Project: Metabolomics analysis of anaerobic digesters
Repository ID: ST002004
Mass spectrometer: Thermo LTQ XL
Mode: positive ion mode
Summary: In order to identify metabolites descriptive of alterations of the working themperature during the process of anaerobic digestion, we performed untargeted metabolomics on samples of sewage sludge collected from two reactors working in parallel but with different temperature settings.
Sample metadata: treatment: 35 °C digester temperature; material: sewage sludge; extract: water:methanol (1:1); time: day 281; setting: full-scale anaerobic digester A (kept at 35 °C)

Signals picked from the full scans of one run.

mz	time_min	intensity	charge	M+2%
453.083	11.28	2.6e4	-	-
186.976	11.28	2.0e4	-	-
463.625	11.29	3.6e4	2	-
392.095	11.29	2.4e4	-	-
375.251	11.29	2.1e4	-	-
64.023	11.29	1.7e4	-	-
535.085	11.29	1.3e4	-	-
194.597	11.29	1.3e4	-	-
593.202	11.31	1.3e5	1	-
413.086	11.31	2.9e4	-	-
495.087	11.31	2.0e4	-	-
658.090	11.31	2.0e4	-	-
262.925	11.31	1.8e4	-	-
77.071	11.31	1.1e4	-	-
262.981	11.32	1.1e5	-	-
104.996	11.32	6.0e4	-	-
106.971	11.32	3.3e4	-	-
364.091	11.32	1.5e4	-	-
310.092	11.34	1.4e5	-	-
346.052	11.34	8.7e4	-	-
450.649	11.34	5.4e4	-	-
186.992	11.34	4.9e4	-	-
615.184	11.34	3.3e4	-	-
308.089	11.34	2.5e4	-	-
106.086	11.34	2.5e4	-	-
277.062	11.34	2.1e4	-	-
123.092	11.34	1.7e4	-	-
308.103	11.35	4.2e4	-	-
82.026	11.35	4.0e4	-	-
170.129	11.35	1.6e4	-	-
524.623	11.35	1.6e4	-	-
326.067	11.37	5.3e4	-	-
419.277	11.37	3.2e4	-	-
74.096	11.37	2.8e4	-	-
79.988	11.37	2.4e4	-	-
164.107	11.37	1.9e4	-	-
483.622	11.38	3.3e4	-	-
452.639	11.40	2.3e4	-	-
507.328	11.41	3.1e4	-	-
242.962	11.41	2.3e4	-	-
388.037	11.41	1.5e4	-	-
122.945	11.41	1.4e4	-	-
105.001	11.41	1.3e4	-	-
213.090	11.41	1.3e4	-	-
81.988	11.43	4.9e4	-	-
105.007	11.43	3.0e4	-	-
368.052	11.43	9.7e3	-	-
82.945	11.44	3.0e4	-	-
288.117	11.44	2.1e4	-	-
330.061	11.44	2.0e4	-	-
64.008	11.44	1.7e4	-	-
308.934	11.44	1.5e4	-	-
158.912	11.44	1.2e4	-	-
386.075	11.44	9.1e3	-	-
165.113	11.46	4.0e4	-	-
286.970	11.46	2.6e4	-	-
332.074	11.46	2.0e4	-	-
180.894	11.46	2.0e4	-	-
166.016	11.46	1.7e4	-	-
118.086	11.46	1.3e4	-	-
262.091	11.46	1.1e4	-	-
270.095	11.46	1.1e4	-	-
308.106	11.47	2.1e4	-	-
286.105	11.47	2.0e4	-	-
64.018	11.47	1.1e4	-	-
414.079	11.47	9.1e3	-	-
268.097	11.48	4.2e4	-	-
187.003	11.48	1.2e4	-	-
104.110	11.48	1.1e4	-	-
308.089	11.50	2.9e4	-	-
107.967	11.50	1.1e4	-	-
136.940	11.51	1.9e5	-	-
204.967	11.51	3.7e4	-	-
260.928	11.56	2.7e4	-	-
389.214	11.56	1.6e4	-	-
222.152	11.56	1.0e4	-	-
194.117	11.56	9.7e3	-	-
105.042	11.57	2.2e5	-	-
286.106	11.57	3.3e4	-	-
130.159	11.57	2.0e4	-	-
112.895	11.57	1.6e4	-	-
271.003	11.57	1.2e4	-	-
186.976	11.57	9.7e3	-	-
268.103	11.59	1.8e4	-	-
65.012	11.59	1.4e4	-	-
158.996	11.60	3.0e4	-	-
144.927	11.60	2.1e4	-	-
382.028	11.60	1.2e4	-	-
178.924	11.62	1.3e4	-	-
442.962	11.62	1.1e4	-	-
308.933	11.63	9.4e3	-	-
406.073	11.65	4.4e4	-	-
82.945	11.65	2.1e4	-	-
348.049	11.65	1.2e4	-	-
413.084	11.65	8.4e3	-	-
106.971	11.66	2.1e4	-	-
382.949	11.66	1.9e4	-	-
136.940	11.68	3.6e5	-	-
148.060	11.68	1.8e4	-	-
120.927	11.68	8.1e3	-	-
180.894	11.69	1.5e4	-	-
326.067	11.70	6.5e4	-	-
120.964	11.70	3.8e4	-	-
286.122	11.70	3.6e4	-	-
286.126	11.70	1.3e4	-	-
368.051	11.70	1.2e4	-	-
80.993	11.73	1.5e4	-	-
289.113	11.73	1.3e4	-	-
428.054	11.75	2.9e4	-	-
327.071	11.75	9.4e3	-	-
260.044	11.75	8.9e3	-	-
300.946	11.76	5.4e4	-	-
226.988	11.76	1.6e4	-	-
77.071	11.76	1.3e4	-	-
194.600	11.76	9.4e3	-	-
80.948	11.78	4.8e4	-	-
220.941	11.78	1.8e4	-	-
384.026	11.78	9.3e3	-	-
217.104	11.78	9.1e3	-	-
262.925	11.78	8.1e3	-	-
82.945	11.79	2.4e4	-	-
524.306	11.79	9.9e3	-	-
214.083	11.79	9.7e3	-	-
413.084	11.79	8.6e3	-	-
186.999	11.81	1.4e4	-	-
122.964	11.82	6.9e4	-	-
104.997	11.82	1.2e4	-	-
78.955	11.84	1.8e4	-	-
180.987	11.85	4.1e4	-	-
268.098	11.85	3.2e4	-	-
331.081	11.85	1.6e4	-	-
203.972	11.85	1.5e4	-	-
218.943	11.87	1.1e5	-	-
165.113	11.87	5.3e4	-	-
451.150	11.87	2.0e4	-	-
104.961	11.87	1.2e4	-	-
368.051	11.87	1.1e4	-	-
158.012	11.88	1.6e4	-	-
388.036	11.88	1.2e4	-	-
195.080	11.90	2.2e5	1	-
212.106	11.90	2.9e4	-	-
64.018	11.90	9.7e3	-	-
217.062	11.91	6.9e4	-	-
239.044	11.91	1.7e4	-	-
347.055	11.91	1.0e4	-	-
82.026	11.93	3.1e4	-	-
233.035	11.93	3.0e4	-	-
268.103	11.93	2.8e4	-	-
98.919	11.93	2.2e4	-	-
106.971	11.93	1.2e4	-	-
146.094	11.93	1.1e4	-	-
153.063	11.93	1.1e4	-	-
105.110	11.93	9.3e3	-	-
166.016	11.93	7.9e3	-	-
114.091	11.94	1.2e4	-	-
199.180	11.94	1.0e4	-	-
212.087	11.96	3.5e4	-	-
261.088	11.96	2.8e4	-	-
96.921	11.97	5.5e4	-	-
80.948	11.97	5.4e4	-	-
78.955	11.97	2.0e4	-	-
326.067	11.98	8.8e4	-	-
286.124	11.98	1.8e4	-	-
269.100	11.98	1.3e4	-	-
610.178	11.98	1.2e4	-	-
384.082	11.98	1.0e4	-	-
324.062	12.01	1.4e4	-	-
524.306	12.01	1.2e4	-	-
64.023	12.01	9.4e3	-	-
366.054	12.03	3.0e4	-	-
118.086	12.03	1.5e4	-	-
593.704	12.03	1.1e4	-	-
240.016	12.03	7.5e3	-	-
451.150	12.04	2.3e4	-	-
345.170	12.04	2.0e4	-	-
255.017	12.04	1.8e4	-	-
464.305	12.04	1.1e4	-	-
391.284	12.04	8.5e3	-	-
325.073	12.06	1.0e5	-	-
326.068	12.06	7.7e4	-	-
80.948	12.06	3.8e4	-	-
594.204	12.06	3.6e4	-	-
288.117	12.06	2.5e4	-	-
178.925	12.06	1.2e4	-	-
286.107	12.07	3.9e4	-	-
112.896	12.07	3.3e4	-	-
402.047	12.07	1.1e4	-	-
146.094	12.09	1.1e4	-	-
81.988	12.10	6.0e4	-	-
138.938	12.10	4.8e4	-	-
82.026	12.10	2.2e4	-	-
160.901	12.10	8.8e3	-	-
326.074	12.12	1.7e4	-	-
324.079	12.12	1.3e4	-	-
459.137	12.12	1.3e4	-	-
180.987	12.13	4.3e4	-	-
611.172	12.13	1.8e4	-	-
449.216	12.13	1.1e4	-	-
595.379	12.13	8.9e3	-	-
193.144	12.13	8.9e3	-	-
